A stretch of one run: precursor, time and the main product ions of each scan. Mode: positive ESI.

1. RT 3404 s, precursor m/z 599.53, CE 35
224.13 21
356.41 44
357.34 78
358.37 60
359.40 24
453.63 23
454.46 23
455.43 23
501.47 53
502.45 100
503.46 59
555.15 22
582.12 69
582.77 53

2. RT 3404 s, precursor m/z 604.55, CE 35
223.46 13
239.27 24
358.57 32
359.46 50
360.44 57
361.48 16
457.37 19
459.55 17
504.65 22
505.39 100
506.44 86
507.37 26
558.57 14
586.58 63

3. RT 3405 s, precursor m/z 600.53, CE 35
356.59 21
357.45 51
358.41 47
359.41 33
455.48 25
456.46 15
501.44 18
502.54 66
503.50 100
504.51 83
505.47 36
582.52 24
583.61 52
584.59 37

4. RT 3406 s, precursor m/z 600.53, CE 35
209.24 19
250.37 17
281.37 16
357.37 55
358.40 50
359.38 41
454.47 16
455.46 23
502.45 75
503.44 89
504.33 63
505.16 24
582.79 29
583.58 100

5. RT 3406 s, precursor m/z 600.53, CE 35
209.24 17
319.44 21
355.48 31
356.51 51
357.45 45
358.41 37
359.46 17
454.22 26
501.32 77
502.38 100
503.38 74
504.36 19
581.84 45
582.54 88

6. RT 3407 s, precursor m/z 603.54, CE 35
358.35 44
359.32 53
360.42 36
361.58 19
456.68 20
457.63 13
483.39 14
503.38 17
504.36 86
505.39 100
506.46 32
543.68 17
545.11 14
585.69 67

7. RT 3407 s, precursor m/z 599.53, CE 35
319.29 14
355.30 22
356.40 36
357.43 30
358.58 16
381.31 14
453.46 23
454.48 34
500.39 30
501.36 80
502.42 56
503.40 24
536.14 19
581.48 100

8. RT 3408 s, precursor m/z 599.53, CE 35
356.33 25
357.43 77
358.37 47
359.42 28
454.46 24
455.48 25
501.46 56
502.40 88
503.38 100
504.42 81
505.55 20
581.65 23
582.60 70
583.59 44

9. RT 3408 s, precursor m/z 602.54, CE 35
239.24 13
293.14 14
357.45 37
358.46 40
359.36 45
360.43 26
455.47 25
456.46 29
457.53 15
503.24 61
504.33 100
505.46 39
583.32 15
584.59 62

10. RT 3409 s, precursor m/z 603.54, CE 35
210.16 16
357.53 18
358.39 42
359.34 54
360.43 42
455.56 13
457.45 15
458.48 13
503.72 15
504.46 43
505.47 100
506.51 33
557.63 17
585.48 54

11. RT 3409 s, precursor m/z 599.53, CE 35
293.36 19
337.46 16
355.39 24
356.46 25
357.43 47
358.40 49
359.42 21
454.26 22
501.39 51
502.45 83
503.40 58
504.44 21
537.19 18
582.49 100

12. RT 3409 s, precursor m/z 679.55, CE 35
328.36 15
329.43 26
349.33 14
409.51 14
505.43 14
519.68 17
590.78 13
605.46 33
616.31 26
623.39 18
633.58 62
634.48 36
660.35 18
661.58 100

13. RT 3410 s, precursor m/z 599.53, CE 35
356.27 41
357.42 64
358.37 51
359.37 31
455.37 37
501.49 44
502.47 86
503.45 100
504.46 67
505.42 23
581.58 23
582.59 57
583.58 45
584.53 35

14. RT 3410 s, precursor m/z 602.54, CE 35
209.11 16
357.36 35
358.33 66
359.36 57
360.39 16
454.51 25
455.55 19
456.56 25
457.59 28
503.40 58
504.35 100
505.31 49
583.56 20
584.49 89

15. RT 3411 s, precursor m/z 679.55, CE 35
323.32 14
326.42 22
463.43 13
549.42 17
563.33 14
567.42 12
591.37 11
594.54 14
623.54 24
633.62 34
634.50 18
651.40 12
660.94 21
661.65 100

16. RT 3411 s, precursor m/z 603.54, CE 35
238.33 16
283.32 14
358.35 30
359.34 57
360.46 30
455.63 15
483.51 22
487.10 18
504.32 60
505.41 100
506.46 23
543.51 19
557.72 27
585.53 86

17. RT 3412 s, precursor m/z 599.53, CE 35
309.12 19
319.48 28
356.51 34
357.37 36
358.31 43
454.59 25
501.47 44
502.44 100
503.47 51
504.54 22
537.32 36
539.57 18
582.52 72
583.40 25

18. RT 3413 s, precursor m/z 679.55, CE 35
325.39 42
591.69 34
615.94 40
616.73 44
617.60 64
631.60 65
632.63 47
633.43 72
634.30 55
659.60 32
660.88 100
661.56 96
662.48 65
677.60 40

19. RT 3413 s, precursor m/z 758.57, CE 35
249.02 17
281.11 100
341.17 14
355.14 12
428.94 26
502.83 59
590.88 12
600.64 32
694.26 19
698.74 24
700.01 15
700.89 19
739.75 33
740.75 29

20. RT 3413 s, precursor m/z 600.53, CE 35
241.37 21
357.23 24
358.32 68
359.42 41
360.48 25
381.51 20
455.56 35
456.97 23
483.56 48
503.57 53
504.40 67
505.29 40
539.27 22
584.60 100

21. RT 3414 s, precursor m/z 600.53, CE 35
339.37 15
340.94 14
355.62 17
356.46 13
357.42 37
358.35 33
453.48 22
454.76 20
471.11 16
502.32 26
503.36 38
504.41 20
543.49 15
583.61 100

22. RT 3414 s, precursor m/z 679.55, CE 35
310.99 39
325.65 51
329.45 35
350.40 35
351.46 58
352.53 46
386.42 41
388.56 30
409.37 36
410.42 75
424.44 52
635.46 33
661.72 45
662.69 100

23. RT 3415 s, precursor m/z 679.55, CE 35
530.18 32
531.16 100
532.13 89
542.78 35
609.79 29
610.75 40
611.80 31
631.47 54
632.52 60
633.78 70
659.61 20
660.86 58
661.61 52
677.58 19

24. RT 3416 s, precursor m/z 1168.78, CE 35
524.26 3
873.82 8
874.78 31
875.63 64
876.58 100
877.60 86
878.65 49
879.60 16
880.59 4
1102.49 3

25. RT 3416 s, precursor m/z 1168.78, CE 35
524.30 3
525.28 3
872.85 5
873.81 26
874.62 56
875.59 96
876.61 100
877.62 70
878.60 29
879.56 8

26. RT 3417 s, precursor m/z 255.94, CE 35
214.98 100
232.61 6

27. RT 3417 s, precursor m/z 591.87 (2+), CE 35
445.75 28
446.71 100
447.37 35
448.03 37

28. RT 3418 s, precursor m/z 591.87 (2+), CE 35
445.28 18
446.16 99
447.08 100
448.04 19

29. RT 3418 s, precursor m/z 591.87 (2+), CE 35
445.76 13
446.70 77
447.60 100
448.53 21

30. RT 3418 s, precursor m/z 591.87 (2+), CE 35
444.78 10
445.69 69
446.61 100
447.56 28

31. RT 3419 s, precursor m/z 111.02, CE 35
89.25 27
90.50 100
91.48 35
98.12 12
99.31 52
100.34 28
110.95 4

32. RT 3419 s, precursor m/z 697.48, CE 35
599.50 100
679.48 6

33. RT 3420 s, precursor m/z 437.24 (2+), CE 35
281.08 18
295.13 3
299.02 100
309.20 4
316.84 34
339.93 4
409.21 4
413.90 26
428.06 3
575.50 84
611.31 5

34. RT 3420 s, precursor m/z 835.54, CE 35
540.52 63
541.53 71
542.49 100
543.52 70
555.15 20
575.53 33
579.45 42
609.29 16
694.45 16
789.40 23
803.46 18
811.98 19
817.18 65
835.50 14

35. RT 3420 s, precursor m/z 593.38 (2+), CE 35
445.24 22
446.22 100
447.12 98
447.90 16
448.52 7

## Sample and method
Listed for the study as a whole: Medicago truncatula, blank sample
Acquired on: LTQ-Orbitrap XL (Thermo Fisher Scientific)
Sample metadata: tissue: shoot; organism: Medicago truncatula; treatment: 13C-labeled; cultivar: Jemalong A17
Dataset: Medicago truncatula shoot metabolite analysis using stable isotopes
